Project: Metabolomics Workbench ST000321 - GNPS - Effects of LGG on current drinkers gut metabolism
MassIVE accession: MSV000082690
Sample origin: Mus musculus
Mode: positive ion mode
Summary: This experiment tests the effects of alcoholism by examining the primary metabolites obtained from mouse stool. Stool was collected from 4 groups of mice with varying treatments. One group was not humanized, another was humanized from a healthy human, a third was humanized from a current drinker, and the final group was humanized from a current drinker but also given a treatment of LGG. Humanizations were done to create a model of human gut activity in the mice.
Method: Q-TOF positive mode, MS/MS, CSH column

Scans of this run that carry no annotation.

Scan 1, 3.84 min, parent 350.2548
87.0633 999
115.0926 967
143.0867 469
171.1173 374
59.0310 323
300.8228 144
221.9780 120
115.1372 102
133.0870 78
143.1183 76
144.1176 65
269.2961 64
115.0531 62
306.8009 58
222.0227 58
59.0506 58
344.4035 56
117.0766 48
73.9599 42
60.8880 37
209.2446 34
276.0005 34
40.0072 34
323.1891 34
289.7174 34
164.0189 34

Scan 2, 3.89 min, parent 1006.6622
1006.6629 999
765.3838 962
709.3156 791
653.2584 660
821.4413 623
691.3070 279
803.4303 278
747.3833 268
635.2524 219
655.3798 150
766.3730 128
731.4018 121
599.3159 116
676.3284 101
511.2520 100
878.4905 86
859.4904 83
804.4511 83
646.2593 77
103.0815 75
675.3318 70
747.4775 65
638.2943 64
377.1948 61
824.3785 60
581.3071 57
543.2595 56
408.6694 56

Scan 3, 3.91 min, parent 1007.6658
766.3794 999
1007.6622 963
709.3068 858
654.2573 829
710.3207 776
822.4318 713
765.3918 621
470.1651 566
635.2520 550
653.2653 487
227.1826 451
821.4231 340
788.4922 329
747.3628 314
600.3969 296
326.8705 295
878.5076 279
495.8989 252
749.4713 231
633.7203 208
113.9761 206
379.2054 182
260.1652 175
543.2471 174
550.3890 171
582.6957 168
947.0613 152
709.4005 143

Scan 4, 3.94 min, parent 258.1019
106.0639 999
93.0550 300
258.1041 257
107.0658 155
241.0398 80
186.8169 61
186.0850 57
148.0584 50
119.1536 47
127.1282 43
244.1763 43
130.1741 40
106.1253 40
232.9197 37

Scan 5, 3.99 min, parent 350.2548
115.0943 999
117.0699 720
87.0635 549
89.0410 310
115.0579 250
59.0356 212
188.0042 159
171.1207 112
56.0485 101
65.0213 83
117.1122 70
90.0739 66
59.0724 61
347.7928 59
117.1539 58
156.1270 55
143.0765 53
252.0476 52
247.2464 43
146.9731 42
344.9599 42
186.8208 40

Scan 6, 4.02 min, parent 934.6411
749.4233 999
693.3655 941
637.2939 699
527.3004 682
934.6336 486
731.4102 392
675.3507 353
581.2415 269
471.2368 251
619.2847 196
415.1732 149
639.4217 149
787.4797 147
750.4224 122
694.3721 122
805.4862 117
528.3068 73
843.5324 61
732.4004 45
676.3470 43
563.2313 42
899.5562 42
806.4810 41
583.3741 35
674.4067 32
744.6453 31
861.5350 30
638.2815 26

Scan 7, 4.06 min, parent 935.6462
750.4235 999
675.3495 692
638.2877 589
528.3310 581
581.2373 566
749.4041 485
732.4009 433
788.4780 385
471.2469 362
527.2957 341
731.4114 334
472.2215 324
806.5052 301
694.3846 300
101.0953 297
583.3694 285
637.3096 274
693.3568 271
584.3619 250
415.1689 241
592.3270 177
885.3657 165
582.2480 140
219.1851 130
639.4003 128
750.5146 117
844.5874 117
751.4024 112

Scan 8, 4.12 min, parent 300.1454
300.1450 999
106.0641 673
89.0573 165
282.1391 105
180.0326 63
106.1119 56
137.0083 53
108.0821 32
108.9699 32
236.0883 25
87.0580 25
213.1095 24
292.7858 24

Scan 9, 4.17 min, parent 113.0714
69.0445 999
59.6828 104
57.8827 98
50.1579 84
48.6677 83
56.9643 77

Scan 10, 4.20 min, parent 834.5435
834.5450 999
574.5227 696
348.2754 500
481.5848 286
335.1609 284
276.8023 192
510.4603 127
574.4413 90
348.3487 89
574.7329 79
567.7302 69
505.0209 69
460.8280 69
191.1094 65
381.0526 64
567.3744 64
129.8745 61
486.9463 59
636.8309 59
367.7272 59
445.7135 59
366.2958 55
587.3725 55
538.4064 55
356.7948 54
55.9929 54
777.7588 54
456.9337 54

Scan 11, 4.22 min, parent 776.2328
355.0677 999
429.0876 598
281.0425 569
371.0982 560
223.0674 310
341.0113 309
415.0336 299
445.1324 278
297.0842 259
430.0891 253
222.0757 208
149.0448 206
419.8391 183
147.0644 162
151.1071 162
248.9917 151
462.5077 136
489.0513 115
224.0678 107
267.0018 100
489.0920 97
324.9873 93
297.1907 86
507.4471 81
203.8950 72
372.3928 66
355.2832 66
416.0542 65

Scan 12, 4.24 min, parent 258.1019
106.0633 999
93.0563 457
258.1034 442
186.0533 321
240.0818 169
135.0313 159
80.0506 146
93.0906 121
230.1576 109
233.8639 87
92.9467 66
115.0017 66
106.1357 65
240.2961 60
138.1152 59
175.0801 58
222.2458 46
93.1310 41
195.9131 39

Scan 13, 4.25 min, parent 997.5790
997.5818 999
640.6451 178
401.2110 93
744.5443 91
72.0770 81
526.3058 42
508.8752 39
388.8854 37
141.1186 35
214.7733 35
641.5358 35
838.6611 34
341.2256 33
648.3625 32
718.9042 32
684.6755 31
254.7912 30
923.9066 28
119.9956 28
288.7698 28
588.6074 27
345.3469 26
363.1817 26
146.1436 26
401.3875 26
699.3372 26
681.8079 26
459.7686 26

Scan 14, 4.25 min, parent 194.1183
107.0489 999
135.0468 841
58.0642 733
43.0279 173
114.9522 123
152.1216 108
107.1043 87
127.1269 73
135.9601 73

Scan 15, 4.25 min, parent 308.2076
73.0468 999
115.0901 431
87.0564 263
149.0367 133
149.1308 120
129.0772 99
130.0777 94
281.0336 93
182.1620 87
192.2315 85
145.8313 85
182.9021 79
73.0878 72

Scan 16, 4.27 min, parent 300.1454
300.1439 999
106.0662 888
93.0567 316
79.0558 170
222.0649 160
282.1277 125
45.0318 79
147.0240 57
208.0573 51
275.7197 45
192.2230 42
51.9384 38
236.0482 37
127.8596 37
282.1835 37
222.1176 35
220.9873 30
93.0887 28

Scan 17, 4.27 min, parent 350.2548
143.0820 999
115.0922 984
171.1202 689
89.0640 519
89.0403 447
59.0653 333
87.0618 312
45.0351 299
171.1508 242
154.0241 121
106.9674 101
332.4025 99
56.0855 87
117.0701 87
58.0795 86
56.0661 85
201.8414 85
333.1607 82
206.2151 81
302.8955 80

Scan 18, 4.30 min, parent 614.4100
614.4089 999
327.2692 117
597.4254 54
345.7180 52
554.3397 48
212.8159 41
298.0778 35
373.3589 35
583.4782 34
282.9621 25
418.0944 25
43.0313 24
315.7559 23
591.3796 22
346.1881 21
447.3036 21
570.8834 20
276.9536 20
469.0135 20
362.1730 20
519.7648 20
217.7885 19
160.0682 19
302.7448 19

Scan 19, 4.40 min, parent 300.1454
106.0635 999
300.1452 727
147.0351 113
252.0922 67
254.0948 58
168.0484 49
164.9231 41
53.0637 37
282.1389 37
208.0712 34
264.1444 33
150.0326 31
168.0973 29
270.0862 28
93.0584 28
275.7238 21
125.0627 21
72.9862 21

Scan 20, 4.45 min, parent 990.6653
990.6678 999
526.1656 578
471.1941 276
637.2501 256
527.2659 196
693.3177 163
583.3337 153
526.2761 104
149.1447 82
471.2454 75
936.8697 66
577.4387 63
562.2961 59
944.2975 56
876.6935 55
749.3942 54
438.0367 50
695.4409 48
750.3926 47
526.3726 43
476.4409 42
434.8537 41
810.3060 41
372.2074 39
391.2675 39
526.4662 39
639.7707 37
639.0775 36

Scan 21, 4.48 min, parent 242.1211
106.0661 999
93.0560 214
242.1216 110
150.0381 90
178.0692 79
200.0806 55
198.0979 53
110.0635 51
177.0111 41
196.0736 40
214.0915 40
186.0510 37
62.9853 35
225.1421 34
152.0496 29
178.1100 27
168.0459 25
211.1319 21

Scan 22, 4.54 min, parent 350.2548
115.0949 999
87.0626 235
87.0314 199
115.0522 140
59.0308 136
117.0704 134
171.1194 133
131.0450 71
292.1662 68
51.0237 59
143.0953 50
295.1953 48
131.0702 48
121.1496 42
65.0956 39
278.0078 36
208.1075 33
85.0373 32
93.0354 31
253.8927 31
112.0401 30

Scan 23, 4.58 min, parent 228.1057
106.0642 999
186.0531 531
142.0267 267
83.0342 186
170.0710 81
83.0625 72
150.0397 68
46.9756 64
158.9954 63
106.1321 58
64.9707 48

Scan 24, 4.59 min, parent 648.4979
630.4938 999
351.1681 484
510.1850 429
200.8787 282
616.4673 265
615.4706 209
415.1982 193
627.4302 157
610.8995 139
442.6655 122
282.7493 122
528.5027 117
232.0083 113
352.2957 113
447.2301 106
473.4282 106
145.8588 105
510.4047 105
209.1612 104
343.3943 100
381.2793 98
520.9176 97
47.0504 96
464.3487 96
472.4789 96
107.8663 96
469.3689 96
162.1605 95

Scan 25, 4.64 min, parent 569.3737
569.3778 999
499.2962 119
402.1051 107
362.2518 51
371.1667 49
547.1223 38
187.8436 31
241.1524 30
336.2888 30
386.4200 30
417.4680 29
499.3607 28
455.1125 28
175.1251 28
229.2191 27
265.9290 26
111.0756 26
387.6969 26
56.9513 26
284.8883 25
345.0990 25
245.2010 24
456.2527 24
390.2118 23
535.0533 23
537.9937 23
564.8464 23
397.3223 22

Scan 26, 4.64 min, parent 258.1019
106.0658 999
150.0316 272
108.0825 229
133.0171 164
222.0942 99
106.1070 84
194.0512 82
186.0726 76
134.9500 71
58.0696 66
88.0483 64
208.0416 60
219.7964 59
43.0603 58
194.9795 57
247.7535 56
240.0847 56

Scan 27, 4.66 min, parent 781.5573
184.0725 999
781.5569 387
185.0760 136
184.1729 24
184.2014 23

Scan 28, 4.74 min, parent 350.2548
115.0914 999
89.0425 414
59.0276 360
143.0904 350
87.0617 262
215.1268 238
117.0743 232
148.0667 191
308.0779 184
45.0347 176
56.0490 126
115.0576 119
171.1341 109
273.1069 99
61.0089 85
43.0550 77
117.1186 71
303.8970 70
113.8669 64
188.8119 61
250.7633 56
121.9223 54
341.2496 50
89.0856 49
182.1960 49
47.9173 48
148.0079 47
107.0388 45

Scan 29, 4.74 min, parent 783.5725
184.0728 999
783.5657 274
185.0738 118
86.0944 38

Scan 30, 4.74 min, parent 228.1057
106.0646 999
186.0543 922
168.0408 571
150.0386 266
93.0689 190
88.9441 147
168.0788 130
53.0421 97
93.0057 95
106.1105 64
226.1577 52
186.1480 52
151.0730 48
185.0519 48
42.0564 47
157.9181 46
87.0568 46
192.0801 45
120.8927 44

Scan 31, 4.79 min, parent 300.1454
300.1418 999
106.0640 759
282.1317 145
193.0748 127
208.0579 105
45.0319 83
165.0319 77
93.0562 68
87.0618 61
137.0140 50
214.0408 46
236.0825 45
282.1792 45
218.0685 43
144.1582 37
149.0392 28
159.1269 26
263.2399 24
93.1015 24
214.2341 24
290.9501 24
256.9684 22

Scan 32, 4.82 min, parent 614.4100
614.4083 999
155.1056 71
225.0543 69
203.1713 67
441.6519 60
596.4076 45
532.2790 35
326.1068 33
595.5571 28
381.9250 26
586.1200 24
326.1473 24
301.7382 21
515.9484 21
193.9791 20
569.3057 19
486.7562 17
203.0593 17
170.1307 16
170.7973 16
225.1445 16
565.2964 16
527.0974 16
260.8320 14
387.7758 14
376.1238 14
310.9837 14
596.4984 13

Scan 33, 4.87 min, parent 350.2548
115.0918 999
87.0628 992
171.1126 407
59.0301 182
56.0483 170
143.0887 164
117.0928 125
115.0555 120
97.1069 90
143.1207 73
287.9399 66
87.1071 66
171.2029 61
292.1032 60
248.7763 52
101.9770 42
263.0252 42
266.7272 42

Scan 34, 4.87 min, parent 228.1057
106.0602 999
228.1071 640
43.0158 376
168.0489 331
107.0660 273
93.0647 231
186.0615 227
154.0268 148
106.0922 139
162.2054 125
160.0991 123
43.0310 109
120.0814 96
214.1575 67
178.0634 66
168.1415 66
214.9153 62
126.0999 60
43.0559 59
168.0896 58
122.0994 57
166.0402 57
107.1345 55
71.8771 54
186.1056 53

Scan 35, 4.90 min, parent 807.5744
184.0727 999
807.5751 421
185.0773 151
124.9982 57
86.0984 31
184.1948 27
89.0522 22

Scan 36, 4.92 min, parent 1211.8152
259.1704 999
1064.6466 225
1120.7112 164
260.1723 126
1007.5695 113
1119.7213 110
839.4043 101
1008.5762 100
896.4771 77
843.5278 64
783.3388 60
1176.7704 58
952.5101 57
1101.6582 50
840.3713 49
729.3746 48
899.6428 45
897.5952 41
259.2745 38
731.4027 37
203.1107 36
1182.3453 35
913.4371 34
784.3506 34
1064.7356 34
259.3179 33
785.4343 32
112.0710 32

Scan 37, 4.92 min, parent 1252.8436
59.0654 999
554.2652 635
277.8259 325
60.0614 278
424.4963 268
873.7220 261
730.3669 232
554.3381 206
1096.2598 176
397.9650 162
46.0083 157
1070.9429 152
496.2045 149
515.0054 146
71.8960 140
60.9165 135
233.8049 132
1122.8156 130
161.0166 130
631.2615 130
633.5295 130
1119.0464 130
1148.9148 128
626.1496 125
150.1776 122
613.3795 122
890.8256 120
1082.2317 120

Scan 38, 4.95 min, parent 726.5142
585.4888 999
299.2568 447
586.4898 126
543.4858 98
44.0514 92
71.0880 85
199.1447 82
297.2376 80
542.5071 73
269.2288 72
667.4872 70
59.0618 66
81.0714 65
187.1398 62
440.2731 56
259.1706 56
57.0664 56
259.2299 50
164.0088 40
203.1600 39
668.4520 37
270.2195 35
200.2519 31
686.4064 30
243.2240 30
199.1799 28
586.3989 27
431.7938 26

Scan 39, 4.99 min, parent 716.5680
518.4938 999
264.2695 783
536.5054 740
698.5588 419
247.2419 331
506.4991 142
252.2649 140
272.2583 133
184.0681 121
265.2737 112
282.2773 109
60.0414 99
537.5214 79
519.4957 79
507.4819 70
163.0603 68
518.6540 60
165.1655 59
444.8172 58
520.5118 58
622.1867 54
135.1172 52
102.1244 50
174.1889 50
490.4742 48
44.0512 47
254.2600 42
297.2356 35

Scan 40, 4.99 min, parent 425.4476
425.4459 999
186.2212 362
214.2543 285
43.0560 150
242.2792 114
71.0869 98
158.1927 90
186.0614 69
85.1054 55
57.0338 47
200.1306 33
314.3799 32
57.0678 26
393.4069 24
348.4150 22
194.1236 22
411.3114 21
179.2077 21

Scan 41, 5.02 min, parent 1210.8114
259.1687 999
1007.5797 153
1063.6509 128
1119.7147 85
749.4276 81
899.6077 59
897.5778 48
895.4536 38
841.5344 35
843.5524 33
1064.6482 32
989.5480 30
731.4039 29
260.1745 28
1120.7134 26
729.3770 26
1045.6228 25
1008.5800 22
637.2866 22
1175.7421 22
259.3136 21

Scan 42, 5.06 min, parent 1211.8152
259.1676 999
260.1762 165
1064.6445 102
1008.5795 78
839.3796 70
896.4932 52
1195.3939 49
1007.5573 43
259.3097 40
163.1051 40
1120.7114 40
801.4097 34
1063.6234 33
731.4330 32
842.5496 32
527.2913 32
617.2775 30
359.6783 29
783.7125 27
730.3672 27
899.5903 27
1119.6954 26
1136.7070 26
895.4514 25
1026.5980 24
841.5154 24
952.5379 23
785.4614 22

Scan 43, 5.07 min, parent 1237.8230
45.0438 999
428.4164 259
991.7594 189
547.4464 171
858.0813 124
645.7753 122
587.2187 115
639.5140 96
901.6850 92
1179.6991 90
661.1335 90
361.1914 89
739.7260 85
1152.0668 85
256.9775 84
537.4912 84
735.6848 83
748.0283 83
334.3671 83
57.9919 83
697.1301 83
421.4243 83
1008.1495 79
211.9536 79
362.2838 78
611.7601 78
892.1628 78
102.9251 77

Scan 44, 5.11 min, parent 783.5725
184.0711 999
783.5729 247
185.0744 137
186.0811 35

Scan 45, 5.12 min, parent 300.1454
106.0666 999
45.0354 280
133.0878 272
282.1239 233
87.0605 203
118.1089 184
93.0534 175
147.0265 140
211.1015 132
252.0778 132
106.1183 109
282.1806 91
80.0488 88
208.0626 85
117.9277 66
147.0739 63
102.0874 62
66.0113 62
45.0483 59
107.0920 58
168.1044 53
87.0881 52

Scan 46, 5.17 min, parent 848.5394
780.5525 999
781.5519 139
721.4774 107
146.9799 46
597.4961 38
780.7372 36
184.0721 34
592.2244 31
86.0959 31
780.8332 26
604.5407 23
781.1110 21

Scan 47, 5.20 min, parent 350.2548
115.0939 999
171.1255 491
117.0707 484
87.0610 421
143.0881 411
115.0572 225
224.9297 180
59.0289 178
115.0201 168
248.2896 161
298.9281 130
68.0512 96
67.9158 94
178.0525 88
229.7995 76
110.0401 69
116.0909 67
171.1969 57
117.1284 56
143.0552 51
118.0334 48
59.0468 45
284.9406 43
129.0565 42
244.1220 41

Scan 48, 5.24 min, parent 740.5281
599.5021 999
313.2731 286
489.5079 182
600.4915 141
67.0557 92
44.0524 74
556.5012 66
159.1116 63
681.5007 53
489.5780 52
205.9183 44
227.1448 36
605.1185 35
131.0818 35
342.8289 34
454.3009 34
599.6882 31
393.2356 30
177.1614 30
306.1031 28
484.2653 27
149.0884 25
361.2684 25
135.1236 23
315.7175 22
606.9282 22
227.1743 22
287.2301 22

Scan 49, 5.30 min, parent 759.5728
184.0718 999
759.5789 313
185.0754 114
184.2007 33
463.2271 31
80.9731 26
195.0098 26
562.4897 23
434.1597 21
161.1167 21

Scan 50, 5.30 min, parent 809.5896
184.0736 999
809.5828 456
185.0797 195
184.1391 57
197.0825 50
649.5056 37
349.1974 36
343.2986 31
497.6783 29
140.0679 28
187.1440 25
216.9289 25
801.4056 22

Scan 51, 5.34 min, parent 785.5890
184.0718 999
785.5883 402
185.0741 166
124.9968 51
